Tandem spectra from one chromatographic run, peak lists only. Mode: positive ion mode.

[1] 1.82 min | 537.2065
m/z | relative abundance
207.046 | 4
225.112 | 15
337.104 | 100
338.103 | 20
339.104 | 6
365.138 | 9
386.045 | 4

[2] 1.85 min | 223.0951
m/z | relative abundance
137.096 | 3
141.058 | 3
181.019 | 3
189.020 | 3
193.020 | 2
205.084 | 2
205.160 | 3
207.068 | 4
207.099 | 3
223.092 | 100

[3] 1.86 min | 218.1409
m/z | relative abundance
125.099 | 10
139.075 | 10
144.066 | 12
165.087 | 13
165.103 | 10
183.053 | 10
183.102 | 100
184.099 | 9
189.033 | 13
218.141 | 9

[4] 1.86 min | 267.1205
m/z | relative abundance
105.037 | 100
131.078 | 66
139.144 | 77
186.017 | 68
191.108 | 76
203.071 | 89
231.167 | 68
245.047 | 62
249.151 | 84
257.031 | 74

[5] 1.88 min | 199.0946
m/z | relative abundance
99.047 | 44
103.885 | 18
155.097 | 18
162.087 | 48
163.057 | 40
165.076 | 46
181.085 | 100
181.123 | 34
183.105 | 53
197.010 | 48

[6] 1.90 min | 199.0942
m/z | relative abundance
95.087 | 14
99.045 | 13
165.041 | 14
174.982 | 13
181.066 | 20
182.053 | 10
183.087 | 21
183.106 | 9
183.144 | 9
199.098 | 100

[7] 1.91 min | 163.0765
m/z | relative abundance
105.035 | 50
147.082 | 9
157.013 | 16
163.073 | 100

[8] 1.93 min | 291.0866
m/z | relative abundance
123.043 | 48
139.000 | 12
139.041 | 100
165.059 | 13
168.993 | 11
189.042 | 22
207.056 | 17
255.127 | 11
272.099 | 13
291.091 | 73

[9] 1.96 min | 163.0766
m/z | relative abundance
105.032 | 19
137.100 | 5
163.073 | 100

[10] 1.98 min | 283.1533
m/z | relative abundance
138.993 | 18
169.064 | 12
193.134 | 19
205.190 | 13
247.254 | 23
265.218 | 22
267.097 | 13
277.046 | 19
281.131 | 12
283.157 | 100

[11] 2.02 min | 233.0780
m/z | relative abundance
112.050 | 11
115.904 | 5
163.071 | 9
177.005 | 12
179.087 | 8
179.112 | 11
197.107 | 10
199.037 | 7
202.023 | 6
233.078 | 100

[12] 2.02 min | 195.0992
m/z | relative abundance
121.055 | 19
153.096 | 11
195.096 | 100

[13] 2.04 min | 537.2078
m/z | relative abundance
303.085 | 11
337.105 | 100
338.107 | 19
339.116 | 6
365.085 | 4

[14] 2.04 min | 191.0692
m/z | relative abundance
137.099 | 100

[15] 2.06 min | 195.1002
m/z | relative abundance
79.053 | 80
99.083 | 100
125.021 | 47
135.091 | 36
137.084 | 66
160.125 | 17
177.075 | 52

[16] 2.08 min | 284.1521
m/z | relative abundance
97.105 | 51
106.038 | 70
133.087 | 100
163.145 | 66
215.066 | 50
227.061 | 48
247.243 | 75
265.098 | 50
265.129 | 85
265.246 | 68

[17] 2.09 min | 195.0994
m/z | relative abundance
95.031 | 93
123.077 | 100
133.091 | 33
139.078 | 57
179.106 | 61

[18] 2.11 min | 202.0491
m/z | relative abundance
139.114 | 30
159.983 | 27
167.074 | 29
169.016 | 21
183.098 | 30
184.111 | 21
185.125 | 20
202.052 | 100

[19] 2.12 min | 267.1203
m/z | relative abundance
127.112 | 85
129.016 | 72
153.097 | 69
171.104 | 64
181.092 | 94
220.983 | 69
235.002 | 73
249.088 | 73
249.113 | 100
265.142 | 79

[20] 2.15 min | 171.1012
m/z | relative abundance
99.005 | 23
107.087 | 19
125.088 | 14
125.105 | 6
127.081 | 5
129.071 | 4
150.015 | 8
156.039 | 21
157.122 | 5
171.100 | 100

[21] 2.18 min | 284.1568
m/z | relative abundance
99.031 | 43
151.077 | 65
154.061 | 50
167.147 | 42
213.003 | 47
217.077 | 41
237.064 | 40
265.259 | 77
267.148 | 49
284.153 | 100

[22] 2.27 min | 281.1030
m/z | relative abundance
97.072 | 21
169.057 | 28
170.053 | 24
185.085 | 100
204.082 | 27
219.098 | 35
223.100 | 40
263.088 | 40
268.014 | 30
268.075 | 22

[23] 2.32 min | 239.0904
m/z | relative abundance
97.064 | 9
99.046 | 11
105.032 | 14
163.075 | 8
165.045 | 10
165.100 | 9
199.062 | 8
204.149 | 8
221.104 | 7
239.089 | 100

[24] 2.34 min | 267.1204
m/z | relative abundance
97.061 | 66
97.105 | 59
177.147 | 49
189.100 | 49
194.070 | 46
218.198 | 69
251.103 | 100
252.112 | 43
265.083 | 45
265.117 | 54

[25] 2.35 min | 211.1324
m/z | relative abundance
93.074 | 21
95.051 | 34
99.047 | 45
111.062 | 13
149.061 | 18
151.090 | 18
151.114 | 23
153.095 | 32
169.120 | 46
211.136 | 100

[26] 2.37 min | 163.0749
m/z | relative abundance
97.986 | 13
105.026 | 29
105.098 | 9
163.079 | 100

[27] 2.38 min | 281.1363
m/z | relative abundance
161.090 | 7
171.010 | 7
183.080 | 7
219.098 | 9
259.025 | 8
265.114 | 8
265.149 | 9
279.078 | 10
279.116 | 12
281.138 | 100

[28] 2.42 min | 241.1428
m/z | relative abundance
99.048 | 43
123.080 | 23
167.106 | 37
181.089 | 32
183.102 | 37
207.138 | 58
223.138 | 40
224.130 | 26
225.146 | 40
241.141 | 100

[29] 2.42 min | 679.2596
m/z | relative abundance
101.058 | 7
166.090 | 6
264.059 | 6
337.108 | 100
338.102 | 13
357.187 | 7
365.136 | 93
366.141 | 42
367.147 | 6
471.129 | 6

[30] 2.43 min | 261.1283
m/z | relative abundance
131.002 | 19
133.077 | 21
151.072 | 31
164.113 | 19
187.095 | 29
205.069 | 23
210.133 | 20
216.995 | 21
243.126 | 100
244.129 | 23

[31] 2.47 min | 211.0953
m/z | relative abundance
97.031 | 59
149.041 | 100
151.114 | 54
163.060 | 68
166.078 | 47
173.088 | 47
175.084 | 46
182.047 | 63
192.110 | 46
193.119 | 52

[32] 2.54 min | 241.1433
m/z | relative abundance
99.047 | 100
109.068 | 57
125.095 | 33
143.107 | 35
179.102 | 38
205.123 | 39
223.085 | 41
223.130 | 89
224.139 | 36
241.145 | 70

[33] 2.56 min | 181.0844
m/z | relative abundance
99.041 | 9
116.036 | 16
137.062 | 16
141.967 | 13
159.949 | 9
159.972 | 8
163.070 | 24
181.083 | 100

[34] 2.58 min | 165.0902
m/z | relative abundance
93.068 | 100
105.069 | 65
107.087 | 78

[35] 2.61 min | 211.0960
m/z | relative abundance
121.110 | 22
148.082 | 23
149.062 | 100
165.092 | 24
176.083 | 31
181.090 | 24
193.072 | 39
193.127 | 57
193.153 | 31
205.054 | 25

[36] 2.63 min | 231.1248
m/z | relative abundance
91.061 | 44
129.072 | 61
139.066 | 47
175.076 | 47
175.093 | 74
176.098 | 86
184.175 | 63
195.097 | 98
202.058 | 61
213.109 | 100

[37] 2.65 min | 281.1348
m/z | relative abundance
175.099 | 7
194.060 | 6
203.084 | 6
234.034 | 6
249.062 | 14
265.101 | 7
265.141 | 24
279.083 | 8
279.123 | 12
281.135 | 100

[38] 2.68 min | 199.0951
m/z | relative abundance
97.064 | 63
128.074 | 59
131.984 | 59
142.034 | 74
161.013 | 53
163.068 | 58
171.119 | 54
181.079 | 62
183.103 | 100
187.057 | 58

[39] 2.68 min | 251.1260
m/z | relative abundance
97.095 | 6
173.082 | 6
174.065 | 6
199.101 | 9
205.070 | 8
217.083 | 6
217.145 | 10
233.117 | 15
235.135 | 9
251.122 | 100

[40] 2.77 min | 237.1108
m/z | relative abundance
109.028 | 81
109.060 | 85
127.070 | 67
137.136 | 69
145.026 | 65
163.074 | 81
177.113 | 79
219.079 | 72
221.070 | 100
231.109 | 72

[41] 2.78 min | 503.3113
m/z | relative abundance
89.060 | 57
133.090 | 100
261.085 | 61
265.118 | 44
265.141 | 61
265.165 | 43
283.181 | 68
295.124 | 47
327.195 | 47
339.096 | 45

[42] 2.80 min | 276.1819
m/z | relative abundance
97.055 | 24
97.065 | 22
99.045 | 33
105.060 | 33
125.102 | 27
144.088 | 24
170.020 | 23
181.128 | 26
241.144 | 100
243.154 | 30

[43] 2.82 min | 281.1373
m/z | relative abundance
99.047 | 25
123.046 | 13
159.115 | 16
225.114 | 11
245.123 | 10
245.232 | 10
247.126 | 12
265.141 | 31
279.121 | 22
281.134 | 100

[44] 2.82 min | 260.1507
m/z | relative abundance
125.045 | 34
183.103 | 92
207.138 | 100
209.157 | 35
224.095 | 37
225.124 | 33
225.149 | 65
243.115 | 96
247.082 | 29
250.114 | 29

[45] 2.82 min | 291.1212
m/z | relative abundance
97.065 | 10
99.048 | 9
127.114 | 9
169.091 | 12
191.144 | 11
195.100 | 10
237.116 | 14
239.109 | 11
289.149 | 17
291.120 | 100

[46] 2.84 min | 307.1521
m/z | relative abundance
107.089 | 4
169.041 | 5
191.096 | 4
213.092 | 4
249.021 | 5
289.100 | 5
289.146 | 7
291.115 | 5
305.122 | 5
307.148 | 100

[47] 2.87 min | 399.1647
m/z | relative abundance
127.041 | 11
157.066 | 11
201.089 | 21
233.121 | 22
251.066 | 12
251.127 | 100
252.138 | 14
397.174 | 14
397.224 | 19
399.161 | 16

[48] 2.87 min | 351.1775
m/z | relative abundance
99.054 | 10
124.092 | 10
191.104 | 9
275.112 | 10
291.126 | 15
317.129 | 9
320.086 | 10
333.094 | 12
349.165 | 15
351.177 | 100

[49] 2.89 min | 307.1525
m/z | relative abundance
121.058 | 7
127.040 | 6
229.040 | 6
249.111 | 9
273.134 | 6
285.104 | 7
289.140 | 8
291.108 | 6
305.133 | 14
307.151 | 100

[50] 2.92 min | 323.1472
m/z | relative abundance
167.060 | 16
185.113 | 16
249.097 | 16
251.143 | 15
257.104 | 15
259.146 | 14
307.147 | 17
321.081 | 20
321.124 | 35
323.146 | 100

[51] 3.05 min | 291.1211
m/z | relative abundance
83.046 | 4
139.065 | 4
147.102 | 5
155.090 | 4
163.110 | 5
177.032 | 4
191.150 | 4
253.100 | 4
271.085 | 4
291.120 | 100

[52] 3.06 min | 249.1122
m/z | relative abundance
107.048 | 37
115.069 | 33
133.088 | 35
139.117 | 100
174.052 | 38
183.099 | 38
187.015 | 42
191.147 | 31
215.130 | 41
215.174 | 49

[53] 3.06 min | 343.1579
m/z | relative abundance
105.035 | 12
137.054 | 12
163.076 | 100
164.075 | 25
181.048 | 10
185.122 | 7
193.082 | 9
309.138 | 8
341.157 | 27
341.189 | 21

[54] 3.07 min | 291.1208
m/z | relative abundance
86.064 | 3
97.064 | 5
111.080 | 3
115.079 | 3
147.056 | 3
171.009 | 4
198.128 | 3
258.155 | 3
275.292 | 3
291.121 | 100

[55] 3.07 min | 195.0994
m/z | relative abundance
95.079 | 6
101.066 | 7
105.041 | 9
133.069 | 8
135.116 | 8
150.094 | 23
168.100 | 8
179.036 | 7
179.072 | 6
195.098 | 100

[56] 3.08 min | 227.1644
m/z | relative abundance
83.053 | 33
125.095 | 40
127.109 | 71
149.044 | 33
151.079 | 45
169.121 | 32
173.117 | 35
208.143 | 98
209.155 | 100
227.161 | 96

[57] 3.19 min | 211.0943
m/z | relative abundance
95.092 | 18
105.033 | 38
149.064 | 36
150.052 | 15
174.094 | 20
189.041 | 17
193.075 | 16
193.119 | 17
193.161 | 14
211.093 | 100

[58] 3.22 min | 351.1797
m/z | relative abundance
139.055 | 4
191.108 | 5
194.121 | 4
247.134 | 4
265.087 | 5
289.072 | 5
293.134 | 4
333.167 | 4
349.166 | 29
351.178 | 100

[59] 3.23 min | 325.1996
m/z | relative abundance
106.075 | 10
158.123 | 10
278.161 | 10
289.197 | 23
307.151 | 10
309.114 | 13
309.171 | 16
323.151 | 35
323.184 | 36
325.202 | 100

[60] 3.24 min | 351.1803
m/z | relative abundance
87.039 | 3
157.062 | 3
167.068 | 3
177.130 | 4
204.089 | 4
333.169 | 4
334.158 | 3
349.157 | 11
349.200 | 24
351.180 | 100

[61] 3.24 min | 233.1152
m/z | relative abundance
97.067 | 5
105.032 | 6
106.930 | 4
109.067 | 5
161.083 | 6
175.075 | 7
197.016 | 1
199.147 | 1
231.093 | 4
233.113 | 100

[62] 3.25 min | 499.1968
m/z | relative abundance
135.052 | 15
231.092 | 17
275.085 | 15
283.121 | 17
291.113 | 15
291.148 | 18
293.127 | 17
327.074 | 17
365.147 | 16
499.199 | 100

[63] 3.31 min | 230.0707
m/z | relative abundance
105.034 | 75
149.061 | 46
150.066 | 100
197.011 | 38
212.102 | 67
213.103 | 30
213.148 | 27
215.019 | 92
225.066 | 25
230.068 | 38

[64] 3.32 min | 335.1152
m/z | relative abundance
113.054 | 93
149.060 | 90
150.061 | 75
171.099 | 70
173.123 | 68
179.001 | 94
217.088 | 83
230.055 | 100
298.207 | 72
333.083 | 69

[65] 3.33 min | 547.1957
m/z | relative abundance
233.078 | 18
335.149 | 5
337.042 | 7
337.104 | 100
338.106 | 16

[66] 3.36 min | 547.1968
m/z | relative abundance
233.080 | 17
335.187 | 10
337.105 | 100
337.169 | 5
337.210 | 4
338.105 | 20
339.116 | 5

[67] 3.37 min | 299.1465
m/z | relative abundance
91.057 | 20
233.074 | 20
239.149 | 24
239.175 | 22
247.080 | 25
257.236 | 24
258.253 | 35
283.125 | 20
283.159 | 29
299.149 | 100

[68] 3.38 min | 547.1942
m/z | relative abundance
181.052 | 5
233.077 | 20
305.142 | 4
335.187 | 6
337.036 | 6
337.105 | 100
338.105 | 15

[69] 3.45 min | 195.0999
m/z | relative abundance
93.069 | 15
105.033 | 13
105.072 | 14
109.070 | 15
119.087 | 27
120.898 | 13
149.102 | 20
173.053 | 11
177.086 | 23
195.096 | 100

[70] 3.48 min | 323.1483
m/z | relative abundance
123.035 | 6
191.169 | 6
206.027 | 6
209.063 | 8
249.147 | 6
304.173 | 7
305.170 | 8
307.193 | 7
321.173 | 12
323.148 | 100

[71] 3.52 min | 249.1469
m/z | relative abundance
160.055 | 45
165.088 | 55
175.086 | 50
187.086 | 45
189.095 | 39
207.094 | 63
208.111 | 64
213.175 | 40
230.140 | 38
231.145 | 100

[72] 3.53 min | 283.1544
m/z | relative abundance
95.040 | 48
95.087 | 60
138.106 | 53
247.131 | 69
265.129 | 53
265.154 | 100
266.146 | 62
277.090 | 78
281.135 | 74
281.161 | 53

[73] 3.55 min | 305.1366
m/z | relative abundance
119.090 | 20
125.107 | 15
155.103 | 15
165.078 | 17
184.098 | 16
229.871 | 16
233.154 | 21
269.177 | 25
303.164 | 15
305.137 | 100

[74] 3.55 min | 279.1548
m/z | relative abundance
85.069 | 8
155.007 | 7
171.094 | 8
173.136 | 7
243.146 | 9
263.128 | 12
263.157 | 8
277.090 | 7
277.109 | 8
279.156 | 100

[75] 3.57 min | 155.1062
m/z | relative abundance
91.051 | 7
95.084 | 52
101.059 | 7
105.031 | 11
109.089 | 16
111.075 | 12
119.135 | 3
120.087 | 8
137.085 | 21
155.105 | 100

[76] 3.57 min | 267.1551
m/z | relative abundance
81.069 | 6
97.105 | 9
149.123 | 6
163.082 | 6
181.055 | 8
181.120 | 12
235.115 | 8
249.148 | 7
251.158 | 7
267.155 | 100

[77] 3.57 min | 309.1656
m/z | relative abundance
155.102 | 44
177.127 | 42
186.104 | 52
227.166 | 44
291.168 | 62
291.197 | 72
293.170 | 71
307.124 | 45
307.153 | 62
307.187 | 100

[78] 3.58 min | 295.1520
m/z | relative abundance
208.109 | 21
213.124 | 19
235.134 | 21
243.154 | 19
277.122 | 26
277.185 | 39
278.168 | 21
279.139 | 24
293.169 | 20
295.148 | 100

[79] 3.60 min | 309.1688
m/z | relative abundance
125.101 | 45
127.078 | 42
173.096 | 39
181.074 | 43
195.093 | 43
200.082 | 39
273.190 | 59
291.194 | 59
307.162 | 100
307.196 | 51

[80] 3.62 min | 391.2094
m/z | relative abundance
149.023 | 22
149.095 | 13
167.032 | 13
213.109 | 15
217.113 | 11
357.240 | 9
373.179 | 16
389.157 | 18
389.189 | 26
391.211 | 100

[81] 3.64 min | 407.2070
m/z | relative abundance
137.070 | 23
250.160 | 24
251.127 | 71
261.155 | 28
293.140 | 24
294.140 | 24
335.141 | 35
389.188 | 51
405.183 | 100
405.220 | 48

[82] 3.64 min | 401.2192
m/z | relative abundance
139.074 | 41
245.136 | 78
349.095 | 45
349.204 | 100
367.064 | 42
367.189 | 48
369.155 | 39
399.058 | 50
399.189 | 54
399.219 | 44

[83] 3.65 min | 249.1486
m/z | relative abundance
129.098 | 5
135.083 | 4
167.045 | 5
196.108 | 4
196.176 | 4
213.139 | 6
215.029 | 5
231.137 | 7
232.134 | 5
249.145 | 100

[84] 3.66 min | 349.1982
m/z | relative abundance
153.082 | 10
183.109 | 8
211.128 | 10
231.102 | 12
303.155 | 7
307.267 | 7
313.165 | 9
333.201 | 15
347.145 | 9
349.196 | 100

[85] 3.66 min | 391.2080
m/z | relative abundance
167.065 | 5
233.088 | 8
355.229 | 7
356.210 | 6
375.272 | 5
389.131 | 6
389.200 | 9
389.228 | 10
389.258 | 7
391.209 | 100

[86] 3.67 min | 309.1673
m/z | relative abundance
95.090 | 34
120.084 | 19
123.047 | 22
205.148 | 19
269.102 | 20
273.184 | 41
275.150 | 32
293.168 | 44
307.159 | 34
309.164 | 100

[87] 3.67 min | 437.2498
m/z | relative abundance
127.037 | 10
223.097 | 14
227.118 | 16
235.099 | 15
239.162 | 11
335.167 | 12
417.211 | 16
435.189 | 24
435.234 | 92
437.246 | 100

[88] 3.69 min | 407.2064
m/z | relative abundance
167.077 | 7
249.102 | 9
251.122 | 21
293.132 | 9
389.189 | 12
391.184 | 13
405.099 | 9
405.186 | 32
405.213 | 31
407.203 | 100

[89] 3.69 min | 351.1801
m/z | relative abundance
117.069 | 9
152.114 | 10
157.076 | 9
193.126 | 11
197.049 | 9
211.138 | 12
217.157 | 14
317.211 | 9
333.210 | 27
349.198 | 100

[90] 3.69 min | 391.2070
m/z | relative abundance
149.019 | 7
167.035 | 9
189.107 | 7
251.124 | 15
333.160 | 9
355.211 | 8
373.186 | 19
389.161 | 11
389.253 | 73
391.209 | 100

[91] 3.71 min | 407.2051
m/z | relative abundance
185.081 | 11
233.070 | 22
233.117 | 22
236.126 | 12
251.105 | 19
373.164 | 16
373.189 | 16
405.166 | 19
405.207 | 42
407.200 | 100

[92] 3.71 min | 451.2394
m/z | relative abundance
179.068 | 26
233.121 | 23
245.139 | 22
249.113 | 22
289.104 | 23
431.116 | 22
433.248 | 25
435.264 | 22
449.221 | 97
449.257 | 100

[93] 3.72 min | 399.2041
m/z | relative abundance
97.104 | 55
139.079 | 57
211.095 | 71
347.217 | 58
349.202 | 70
365.194 | 88
369.148 | 57
397.151 | 74
397.186 | 100
397.232 | 65

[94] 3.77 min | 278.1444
m/z | relative abundance
109.073 | 82
122.108 | 85
155.107 | 89
169.078 | 100
192.049 | 82
197.157 | 66
200.101 | 66
215.059 | 76
233.133 | 72
241.121 | 83

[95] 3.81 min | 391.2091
m/z | relative abundance
114.922 | 10
251.095 | 14
283.335 | 10
300.152 | 11
361.130 | 15
373.176 | 10
389.142 | 19
389.191 | 43
389.234 | 17
391.209 | 100

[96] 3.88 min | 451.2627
m/z | relative abundance
191.107 | 22
213.099 | 22
225.115 | 22
245.126 | 20
253.142 | 20
335.190 | 18
393.211 | 24
431.231 | 27
449.175 | 22
449.250 | 100

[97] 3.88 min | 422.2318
m/z | relative abundance
213.109 | 100
217.137 | 39
225.117 | 47
227.130 | 50
237.112 | 39
245.142 | 40
293.145 | 55
387.199 | 47
420.251 | 82
422.234 | 68

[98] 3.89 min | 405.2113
m/z | relative abundance
125.101 | 20
199.095 | 32
213.107 | 23
217.110 | 41
227.129 | 100
233.081 | 16
245.137 | 52
369.189 | 19
387.198 | 89
388.206 | 23

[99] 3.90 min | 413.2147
m/z | relative abundance
113.027 | 21
113.057 | 26
123.029 | 21
125.088 | 39
267.114 | 25
267.151 | 22
291.127 | 22
393.227 | 23
411.166 | 100
411.227 | 32

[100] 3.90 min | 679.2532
m/z | relative abundance
83.050 | 6
335.186 | 7
337.104 | 47
338.099 | 8
363.146 | 6
363.194 | 5
365.136 | 100
366.086 | 6
366.136 | 31
367.200 | 6

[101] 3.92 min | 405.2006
m/z | relative abundance
123.074 | 57
167.104 | 61
189.113 | 68
217.108 | 53
227.127 | 100
233.057 | 50
269.135 | 58
333.132 | 62
388.219 | 64
403.190 | 58

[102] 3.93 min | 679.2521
m/z | relative abundance
337.056 | 7
337.103 | 55
338.098 | 8
353.189 | 8
354.161 | 6
363.215 | 6
365.134 | 100
365.197 | 15
366.139 | 29
367.201 | 6

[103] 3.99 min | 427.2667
m/z | relative abundance
175.155 | 5
183.109 | 6
193.169 | 5
205.123 | 7
239.170 | 5
255.048 | 6
256.193 | 6
407.216 | 6
425.247 | 10
427.267 | 100

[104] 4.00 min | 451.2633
m/z | relative abundance
153.059 | 7
163.117 | 8
231.125 | 7
251.126 | 10
393.213 | 12
415.249 | 9
433.208 | 10
449.215 | 40
449.247 | 34
451.262 | 100

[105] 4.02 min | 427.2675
m/z | relative abundance
149.057 | 27
153.077 | 32
169.090 | 32
173.121 | 27
225.143 | 29
261.114 | 31
425.134 | 34
425.219 | 39
425.239 | 35
427.262 | 100

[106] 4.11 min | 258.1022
m/z | relative abundance
105.034 | 48
117.091 | 51
160.986 | 29
163.080 | 100
164.081 | 100
215.018 | 46
239.114 | 24
239.128 | 30
240.132 | 73
258.102 | 40

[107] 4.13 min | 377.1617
m/z | relative abundance
105.037 | 27
160.994 | 58
195.126 | 19
197.014 | 33
215.027 | 52
233.073 | 17
258.101 | 100
278.069 | 19
295.086 | 65
313.086 | 28

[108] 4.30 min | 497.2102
m/z | relative abundance
259.097 | 92
260.098 | 6
261.110 | 100
262.114 | 5
337.104 | 6
377.152 | 8
437.139 | 7
495.221 | 11
495.254 | 7
495.315 | 9

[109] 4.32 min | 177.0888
m/z | relative abundance
176.097 | 6
177.047 | 20
177.088 | 100
177.128 | 4

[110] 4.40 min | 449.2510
m/z | relative abundance
223.091 | 16
227.133 | 30
261.111 | 19
297.151 | 18
411.293 | 18
415.242 | 28
447.189 | 28
447.240 | 54
447.279 | 18
449.247 | 100

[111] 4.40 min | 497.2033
m/z | relative abundance
127.101 | 12
235.118 | 10
261.110 | 100
337.104 | 28
377.160 | 12
427.268 | 11
437.196 | 14
494.294 | 13
495.258 | 18
497.202 | 63

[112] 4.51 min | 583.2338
m/z | relative abundance
267.143 | 13
337.103 | 16
403.170 | 25
463.185 | 25
523.166 | 20
523.219 | 40
580.368 | 14
581.308 | 20
581.368 | 19
583.229 | 100

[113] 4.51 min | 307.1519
m/z | relative abundance
95.052 | 64
99.048 | 100
147.047 | 53
185.091 | 54
207.139 | 67
242.125 | 65
291.163 | 87
291.203 | 55
305.165 | 97
305.230 | 53

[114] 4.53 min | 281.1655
m/z | relative abundance
191.144 | 26
197.058 | 30
197.104 | 27
211.078 | 100
225.096 | 44
241.103 | 24
247.139 | 24
261.182 | 26
263.139 | 28
265.252 | 24

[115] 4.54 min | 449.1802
m/z | relative abundance
189.119 | 10
235.134 | 10
243.133 | 10
245.073 | 10
245.141 | 10
261.117 | 18
429.230 | 14
447.196 | 12
447.238 | 20
449.180 | 100

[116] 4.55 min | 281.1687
m/z | relative abundance
139.062 | 9
187.113 | 9
213.097 | 9
225.139 | 10
245.154 | 10
263.162 | 15
263.205 | 10
265.242 | 13
279.194 | 12
281.167 | 100

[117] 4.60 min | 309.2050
m/z | relative abundance
123.005 | 27
167.109 | 28
193.125 | 52
203.166 | 26
217.131 | 31
237.104 | 35
262.041 | 27
291.183 | 34
293.195 | 25
309.201 | 100

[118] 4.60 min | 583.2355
m/z | relative abundance
181.050 | 44
201.135 | 50
267.163 | 88
513.290 | 44
523.196 | 75
523.219 | 58
580.336 | 55
581.263 | 81
581.337 | 49
581.386 | 100

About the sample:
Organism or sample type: Homo sapiens
Acquired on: maXis
Method: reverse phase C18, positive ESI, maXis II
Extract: 80% methanol
Material: skin swab
Clinical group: deceased
Treatment: decomposition of donor body outdoors
Study: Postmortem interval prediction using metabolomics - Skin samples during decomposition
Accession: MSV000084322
